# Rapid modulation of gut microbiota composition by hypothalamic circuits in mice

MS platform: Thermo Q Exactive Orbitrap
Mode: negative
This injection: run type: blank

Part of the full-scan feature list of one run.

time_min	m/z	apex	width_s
22.88	317.8305	4.4e4	84
22.88	181.0378	4.0e4	93
22.88	91.0433	3.5e4	29
22.88	73.9708	2.6e4	39
22.93	174.8295	4.3e4	36
22.93	333.9383	4.1e4	90
22.93	171.0787	2.8e4	23
22.98	332.8953	4.1e4	135
22.98	255.9219	4.0e4	77
23.04	195.8117	1.1e5	16
23.04	136.0358	5.1e4	39
23.04	125.0258	5.1e4	16
23.09	142.0520	1.4e5	29
23.09	187.8730	5.4e4	58
23.09	187.1095	5.2e4	71
23.09	201.1253	3.5e4	16
23.09	137.0368	2.9e4	22
23.14	172.9587	5.1e4	77
23.20	69.0095	3.9e4	77
23.20	282.9407	3.7e4	74
23.25	146.9732	6.6e4	22
23.25	130.9935	6.2e4	122
23.25	144.9246	4.6e4	90
23.25	94.9260	4.6e4	32
23.25	62.9853	3.3e4	96
23.30	96.9704	4.3e4	16
23.30	211.9469	2.4e4	19
23.41	209.0673	9.8e4	16
23.46	399.2756	8.2e4	113
23.46	91.9910	7.5e4	35
23.46	118.9053	5.5e4	77
23.46	317.8308	4.7e4	29
23.46	374.8799	4.3e4	61
23.46	155.8753	3.9e4	26
23.46	179.0571	3.9e4	71
23.46	82.9466	3.5e4	32
23.46	292.8961	3.2e4	39
23.46	195.9068	3.2e4	19
23.52	122.0260	9.9e4	398
23.52	101.0255	6.0e4	112
